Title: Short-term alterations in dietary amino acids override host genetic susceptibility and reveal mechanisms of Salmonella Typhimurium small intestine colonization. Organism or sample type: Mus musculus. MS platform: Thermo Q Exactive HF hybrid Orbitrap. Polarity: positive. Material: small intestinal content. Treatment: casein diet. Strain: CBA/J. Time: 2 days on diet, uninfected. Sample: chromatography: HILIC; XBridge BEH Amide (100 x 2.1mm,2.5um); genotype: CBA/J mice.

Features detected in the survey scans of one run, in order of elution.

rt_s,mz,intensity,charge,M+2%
747,74.0964,2.6e6,-,-
748,125.9863,5.4e5,-,-
748,162.0761,5.6e5,-,-
749,118.0862,8.8e5,-,-
750,74.0964,2.4e6,-,-
750,162.0761,5.8e5,-,-
751,74.0964,2.5e6,-,-
751,74.0964,2.3e6,-,-
751,118.0862,8.5e5,-,-
751,125.9862,5.5e5,-,-
752,74.0964,2.5e6,-,-
752,118.0861,8.8e5,-,-
753,74.0964,2.7e6,-,-
753,118.0862,9.2e5,-,-
753,125.9862,5.2e5,-,-
754,134.0812,3.3e5,-,-
754,118.0861,9.5e5,-,-
754,162.0761,5.8e5,-,-
755,118.0861,9.1e5,-,-
755,479.7455,7.8e5,2,-
755,342.1393,4.0e5,1,-
755,1001.3606,3.3e5,-,-
756,309.1655,6.6e5,-,-
756,1000.8594,9.6e5,1,-
756,1002.3343,3.3e5,-,-
758,1001.8327,3.5e5,-,-
758,134.0812,3.4e5,-,-
759,74.0964,2.5e6,-,-
760,118.0862,9.1e5,-,-
760,162.0761,5.9e5,-,-
760,74.0964,2.6e6,-,-
761,162.0761,5.6e5,-,-
761,74.0964,2.5e6,-,-
761,162.0761,5.8e5,-,-
762,74.0964,2.6e6,-,-
762,125.9862,5.3e5,-,-
764,74.0964,2.4e6,-,-
764,118.0862,9.2e5,-,-
764,74.0964,2.4e6,-,-
765,74.0964,2.3e6,-,-
765,118.0862,8.3e5,-,-
765,74.0964,2.4e6,-,-
767,309.1655,6.1e5,-,-
767,162.0761,5.6e5,-,-
767,504.1922,3.0e5,1,5
768,342.1394,4.4e5,1,2
768,74.0964,2.4e6,-,-
768,118.0862,8.9e5,-,-
768,116.0705,3.7e5,-,-
769,74.0964,2.4e6,-,-
770,118.0862,8.7e5,-,-
771,162.0761,5.6e5,-,-
771,74.0964,2.4e6,-,-
772,116.0705,3.1e5,-,-
772,74.0964,2.5e6,-,-
772,125.9862,4.5e5,-,-
773,74.0964,2.4e6,-,-
774,74.0964,2.4e6,-,-
774,162.0761,5.8e5,-,-
774,134.0812,3.2e5,-,-
775,74.0964,2.3e6,-,-
775,134.0812,3.2e5,-,-
776,162.0761,5.6e5,-,-
776,74.0964,2.4e6,-,-
777,74.0964,2.4e6,-,-
778,116.0706,3.6e5,-,-
779,342.1394,3.9e5,1,2
779,162.0761,5.7e5,-,-
780,74.0964,2.3e6,-,-
780,118.0862,8.9e5,-,-
780,134.0812,3.3e5,-,-
782,74.0964,2.4e6,-,-
783,134.0812,3.2e5,-,-
784,74.0964,2.3e6,-,-
784,118.0862,9.0e5,-,-
785,74.0964,2.3e6,-,-
785,134.0812,3.2e5,-,-
786,162.0761,5.8e5,-,-
786,74.0964,2.4e6,-,-
786,118.0862,9.0e5,-,-
787,134.0812,3.3e5,-,-
787,74.0964,2.3e6,-,-
787,162.0761,5.8e5,-,-
789,342.1394,3.2e5,1,2
790,74.0964,2.2e6,-,-
790,118.0862,9.0e5,-,-
790,162.0762,5.8e5,-,-
791,74.0964,2.3e6,-,-
792,118.0862,8.8e5,-,-
794,134.0812,3.3e5,-,-
795,162.0761,5.7e5,-,-
796,74.0964,2.3e6,-,-
796,74.0964,2.3e6,-,-
797,118.0862,9.3e5,-,-
798,74.0964,2.2e6,-,-
799,74.0964,2.2e6,-,-
799,162.0761,5.8e5,-,-
799,74.0964,2.3e6,-,-
799,134.0812,3.4e5,-,-
800,118.0861,9.0e5,-,-
801,118.0862,8.6e5,-,-
801,162.0761,5.9e5,-,-
802,74.0964,2.2e6,-,-
802,74.0964,2.3e6,-,-
804,162.0761,5.8e5,-,-
805,74.0964,2.2e6,-,-
805,116.0705,3.4e5,-,-
805,74.0964,2.3e6,-,-
805,118.0861,9.1e5,-,-
805,162.0761,6.1e5,-,-
807,134.0812,3.4e5,-,-
807,118.0861,9.1e5,-,-
808,74.0964,2.3e6,-,-
809,162.0761,5.9e5,-,-
809,134.0812,3.3e5,-,-
809,74.0964,2.2e6,-,-
810,74.0964,2.3e6,-,-
812,118.0861,9.2e5,-,-
813,134.0812,3.4e5,-,-
814,74.0964,2.3e6,-,-
814,162.0761,5.9e5,-,-
814,681.3611,3.1e5,2,-
814,116.0705,3.0e5,-,-
815,74.0964,2.2e6,-,-
815,162.0761,5.8e5,-,-
815,125.9862,3.7e5,-,-
816,118.0862,9.5e5,-,-
816,74.0964,2.2e6,-,-
816,74.0964,2.3e6,-,-
816,162.0761,5.8e5,-,-
816,134.0812,3.3e5,-,-
817,125.9863,3.8e5,-,-
818,74.0964,2.2e6,-,-
818,118.0862,8.7e5,-,-
818,162.0761,5.8e5,-,-
818,134.0812,3.2e5,-,-
819,74.0964,2.2e6,-,-
822,162.0761,5.9e5,-,-
823,74.0964,2.2e6,-,-
823,162.0761,5.9e5,-,-
825,74.0964,2.1e6,-,-
825,125.9862,3.7e5,-,-
825,74.0964,2.3e6,-,-
825,162.0761,5.9e5,-,-
826,74.0964,2.1e6,-,-
827,74.0964,2.2e6,-,-
827,74.0964,2.2e6,-,-
828,162.0761,5.9e5,-,-
828,74.0964,2.2e6,-,-
828,118.0861,9.0e5,-,-
829,134.0812,3.3e5,-,-
831,74.0964,2.2e6,-,-
832,118.0862,9.1e5,-,-
833,74.0964,2.3e6,-,-
834,74.0964,2.1e6,-,-
835,74.0964,2.2e6,-,-
835,118.0862,9.1e5,-,-
835,125.9863,3.7e5,-,-
835,134.0812,3.3e5,-,-
836,74.0964,2.2e6,-,-
837,118.0862,9.1e5,-,-
839,74.0964,2.2e6,-,-
842,74.0964,2.1e6,-,-
842,118.0862,8.9e5,-,-
843,74.0964,2.2e6,-,-
844,74.0964,2.2e6,-,-
845,162.0761,6.0e5,-,-
845,74.0964,2.1e6,-,-
846,74.0964,2.2e6,-,-
846,118.0862,8.8e5,-,-
847,74.0964,2.1e6,-,-
847,118.0862,9.3e5,-,-
848,74.0964,2.2e6,-,-
850,74.0964,2.2e6,-,-
851,74.0964,2.1e6,-,-
851,74.0964,2.1e6,-,-
851,118.0862,8.9e5,-,-
852,118.0862,9.1e5,-,-
852,74.0964,2.1e6,-,-
853,74.0964,2.2e6,-,-
854,74.0964,2.1e6,-,-
854,118.0862,9.1e5,-,-
856,74.0964,2.2e6,-,-
857,162.0761,5.8e5,-,-
857,118.0862,8.8e5,-,-
857,74.0964,2.2e6,-,-
858,74.0964,2.1e6,-,-
859,162.0762,5.7e5,-,-
859,125.9863,3.4e5,-,-
859,74.0964,2.3e6,-,-
861,74.0964,2.1e6,-,-
861,118.0862,9.2e5,-,-
862,74.0964,2.1e6,-,-
862,74.0964,2.1e6,-,-
863,74.0964,2.1e6,-,-
864,74.0964,2.2e6,-,-
865,74.0964,2.2e6,-,-
866,118.0863,8.6e5,-,-
868,74.0964,2.3e6,-,-
868,162.0762,5.7e5,-,-
869,118.0862,9.0e5,-,-
870,74.0964,2.1e6,-,-
870,74.0964,2.1e6,-,-
871,125.9863,3.3e5,-,-
871,74.0964,2.1e6,-,-
871,118.0862,8.6e5,-,-
872,125.9863,3.1e5,-,-
872,74.0964,2.1e6,-,-
873,74.0964,2.1e6,-,-
873,125.9863,3.3e5,-,-
873,74.0964,2.0e6,-,-
874,74.0964,2.2e6,-,-
874,74.0964,2.1e6,-,-
875,74.0964,2.1e6,-,-
876,74.0964,2.2e6,-,-
877,118.0862,8.9e5,-,-
877,162.0762,5.7e5,-,-
878,74.0964,2.1e6,-,-
879,74.0964,2.2e6,-,-
880,118.0862,8.9e5,-,-
880,118.0862,8.9e5,-,-
880,162.0762,5.7e5,-,-
881,118.0863,8.2e5,-,-
883,74.0964,2.1e6,-,-
884,74.0964,2.1e6,-,-
884,74.0964,2.3e6,-,-
884,118.0862,8.8e5,-,-
885,118.0862,8.9e5,-,-
886,125.9863,3.1e5,-,-
887,74.0964,2.1e6,-,-
888,118.0862,8.6e5,-,-
888,74.0964,2.1e6,-,-
888,162.0762,5.4e5,-,-
889,74.0964,2.1e6,-,-
889,125.9863,3.1e5,-,-
890,74.0964,2.1e6,-,-
890,162.0762,5.6e5,-,-
892,74.0964,2.1e6,-,-
892,118.0863,8.7e5,-,-
892,162.0762,5.6e5,-,-
893,74.0964,2.2e6,-,-
894,118.0862,9.2e5,-,-
894,162.0762,5.4e5,-,-
894,74.0964,2.2e6,-,-
896,118.0863,8.2e5,-,-
897,125.9863,3.0e5,-,-
899,74.0964,2.1e6,-,-
900,74.0964,2.2e6,-,-
900,118.0862,8.7e5,-,-
901,74.0964,2.2e6,-,-
902,118.0862,8.7e5,-,-
902,162.0762,5.6e5,-,-
903,118.0862,8.8e5,-,-
904,118.0863,8.9e5,-,-
908,162.0762,5.7e5,-,-
910,74.0964,2.2e6,-,-
910,118.0863,8.4e5,-,-
911,74.0964,2.0e6,-,-
911,118.0862,8.9e5,-,-
912,118.0862,8.7e5,-,-
913,162.0762,5.5e5,-,-
915,74.0964,2.2e6,-,-
916,162.0762,5.7e5,-,-
916,74.0964,2.2e6,-,-
917,74.0964,2.2e6,-,-
919,74.0964,2.2e6,-,-
921,74.0964,2.1e6,-,-
922,74.0964,2.2e6,-,-
924,162.0762,5.6e5,-,-
924,74.0964,2.1e6,-,-
925,74.0964,2.4e6,-,-
925,118.0862,9.1e5,-,-
925,74.0964,2.1e6,-,-
925,118.0862,8.6e5,-,-
926,118.0862,8.6e5,-,-
927,74.0964,2.1e6,-,-
927,74.0964,2.2e6,-,-
928,118.0862,9.1e5,-,-
929,74.0964,2.1e6,-,-
933,74.0964,2.1e6,-,-
933,74.0964,2.1e6,-,-
934,118.0862,8.5e5,-,-
934,74.0964,2.0e6,-,-
935,74.0964,2.2e6,-,-
935,118.0862,8.2e5,-,-
936,162.0762,5.4e5,-,-
936,74.0964,2.1e6,-,-
936,118.0862,8.7e5,-,-
937,74.0964,2.1e6,-,-
938,74.0964,2.1e6,-,-
938,162.0762,5.5e5,-,-
939,74.0964,2.1e6,-,-
939,74.0964,2.1e6,-,-
939,118.0863,8.6e5,-,-
940,74.0964,2.2e6,-,-
941,118.0862,9.0e5,-,-
941,162.0762,5.8e5,-,-
941,74.0964,2.1e6,-,-
942,74.0964,2.1e6,-,-
944,118.0862,8.8e5,-,-
944,162.0762,5.7e5,-,-
945,74.0964,2.2e6,-,-
946,162.0762,5.6e5,-,-
947,74.0964,2.2e6,-,-
948,118.0862,9.0e5,-,-
949,74.0964,2.1e6,-,-
950,74.0964,2.2e6,-,-
952,74.0964,2.1e6,-,-
952,74.0964,2.2e6,-,-
953,74.0964,2.1e6,-,-
955,74.0964,2.2e6,-,-
956,118.0862,8.1e5,-,-
957,162.0761,5.6e5,-,-
959,118.0862,9.0e5,-,-
960,74.0964,2.2e6,-,-
962,74.0964,2.2e6,-,-
963,74.0964,2.2e6,-,-
963,162.0762,5.8e5,-,-
964,118.0862,8.2e5,-,-
965,162.0762,5.6e5,-,-
966,118.0862,8.3e5,-,-
967,118.0862,8.9e5,-,-
969,74.0964,2.2e6,-,-
969,162.0762,5.5e5,-,-
971,74.0964,2.2e6,-,-
972,162.0762,5.5e5,-,-
973,74.0964,2.2e6,-,-
974,74.0964,2.2e6,-,-
975,74.0964,2.3e6,-,-
976,118.0862,8.9e5,-,-
976,162.0762,5.5e5,-,-
978,74.0964,2.1e6,-,-
978,162.0761,5.7e5,-,-
979,74.0964,2.1e6,-,-
980,74.0964,2.1e6,-,-
980,74.0964,2.1e6,-,-
984,74.0964,2.1e6,-,-
984,162.0762,5.6e5,-,-
986,74.0964,2.1e6,-,-
986,74.0964,2.1e6,-,-
987,118.0862,8.7e5,-,-
987,74.0964,2.1e6,-,-
989,74.0964,2.1e6,-,-
989,162.0762,5.7e5,-,-
990,74.0964,2.1e6,-,-
991,74.0964,2.2e6,-,-
993,74.0964,2.2e6,-,-
994,74.0964,2.1e6,-,-
994,74.0964,2.1e6,-,-
995,118.0862,8.9e5,-,-
997,74.0964,2.2e6,-,-
997,118.0862,8.8e5,-,-
998,74.0964,2.1e6,-,-
998,162.0762,5.6e5,-,-
999,118.0862,9.1e5,-,-
1002,74.0964,2.2e6,-,-
1002,162.0762,5.7e5,-,-
1003,74.0964,2.1e6,-,-
1004,74.0964,2.1e6,-,-
1005,74.0964,2.1e6,-,-
1005,162.0762,5.6e5,-,-
1005,118.0862,9.5e5,-,-
1007,74.0964,2.4e6,-,-
1007,118.0862,9.0e5,-,-
1008,74.0964,2.1e6,-,-
1008,162.0761,5.4e5,-,-
1009,74.0964,2.2e6,-,-
1009,74.0964,2.1e6,-,-
1009,162.0762,5.4e5,-,-
1011,74.0964,2.1e6,-,-
1012,162.0761,5.6e5,-,-
1013,74.0964,2.2e6,-,-
1013,118.0862,8.7e5,-,-
1014,74.0964,2.1e6,-,-
1015,118.0862,8.6e5,-,-
1015,162.0762,5.6e5,-,-
1015,74.0964,2.2e6,-,-
1015,74.0964,2.1e6,-,-
1016,74.0964,2.1e6,-,-
1016,74.0964,2.2e6,-,-
1017,162.0762,5.6e5,-,-
1018,118.0862,9.1e5,-,-
1019,74.0964,2.3e6,-,-
1019,118.0863,8.3e5,-,-
1020,74.0964,2.0e6,-,-
1020,74.0964,2.2e6,-,-
1020,162.0762,5.5e5,-,-
1021,162.0762,5.5e5,-,-
1022,74.0964,2.3e6,-,-
1022,118.0862,8.9e5,-,-
1023,74.0964,2.1e6,-,-
1023,118.0863,8.2e5,-,-
1024,118.0861,8.9e5,-,-
1024,162.0761,5.6e5,-,-
1024,74.0964,2.2e6,-,-
1025,74.0964,2.1e6,-,-
1029,162.0762,5.7e5,-,-
1031,74.0964,2.1e6,-,-
1031,118.0862,8.7e5,-,-
1031,74.0964,2.2e6,-,-
